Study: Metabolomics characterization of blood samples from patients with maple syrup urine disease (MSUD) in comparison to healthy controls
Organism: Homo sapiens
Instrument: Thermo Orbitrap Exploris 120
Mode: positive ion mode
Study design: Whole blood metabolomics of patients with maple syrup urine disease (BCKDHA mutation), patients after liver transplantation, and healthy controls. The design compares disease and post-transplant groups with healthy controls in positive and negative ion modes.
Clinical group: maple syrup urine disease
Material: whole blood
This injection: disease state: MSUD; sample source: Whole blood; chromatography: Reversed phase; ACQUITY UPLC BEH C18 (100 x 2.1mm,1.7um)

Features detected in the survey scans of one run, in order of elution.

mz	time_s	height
182.985	3	1.2e6
90.948	3	1.2e5
259.894	3	8.9e4
182.985	3	1.4e6
113.964	3	6.0e5
139.963	3	4.4e5
157.974	3	2.5e5
154.967	3	1.1e5
361.912	3	9.8e4
164.948	4	6.1e5
182.962	4	2.8e5
146.938	4	2.7e5
140.962	4	2.3e5
200.001	4	1.1e5
134.958	4	1.1e5
287.889	4	9.8e4
347.018	4	2.5e5
131.974	4	1.6e5
116.947	4	1.2e5
338.896	4	9.5e4
202.078	7	1.5e6
161.970	8	9.6e5
74.096	8	7.7e5
118.943	10	9.2e5
200.972	12	1.4e6
161.970	12	1.1e6
163.940	12	1.1e6
482.811	12	6.0e5
143.959	12	5.7e5
294.884	12	9.0e4
186.981	12	6.5e5
101.096	13	5.0e5
454.816	15	4.2e5
426.821	15	1.4e5
186.956	15	9.3e5
176.972	15	7.2e5
181.951	15	6.6e5
125.961	15	1.7e5
204.967	15	1.6e5
280.868	15	9.9e4
200.972	16	1.3e6
213.923	17	2.9e5
161.970	17	9.9e5
74.096	18	1.3e6
156.966	18	1.3e5
231.933	18	1.8e5
200.972	18	1.3e6
347.012	18	1.2e5
182.962	20	1.8e5
153.956	20	8.4e5
114.972	20	2.3e5
163.940	20	1.2e6
107.951	20	1.7e5
133.950	20	9.7e4
485.812	20	9.2e4
448.291	21	2.7e5
161.970	22	8.9e5
177.956	22	4.0e5
74.096	22	1.4e6
93.602	22	1.1e6
102.115	22	8.3e5
71.073	22	1.4e5
94.104	22	9.9e4
202.078	23	1.5e6
65.073	23	1.3e5
143.997	23	1.4e6
120.981	23	1.2e6
151.035	23	7.2e5
166.026	23	2.0e5
431.995	23	1.5e5
305.148	23	1.3e5
148.027	23	3.9e5
158.037	23	3.5e5
315.067	23	3.0e5
112.112	23	2.4e5
206.529	23	1.9e5
331.045	24	1.7e5
147.169	24	1.5e6
135.945	24	7.9e5
204.928	24	2.4e5
255.939	24	1.9e5
139.123	24	1.4e5
204.220	24	1.3e5
385.876	24	1.3e5
250.612	24	1.1e5
266.010	24	8.9e4
249.926	24	6.7e5
259.015	24	3.5e5
79.519	24	2.7e5
317.901	24	2.0e5
250.934	24	1.8e5
255.944	24	1.7e5
67.510	24	1.6e5
450.005	24	1.1e5
270.946	24	9.5e4
276.948	24	9.4e4
258.972	24	9.0e4
221.931	24	5.6e5
232.923	24	3.2e5
138.991	24	3.0e5
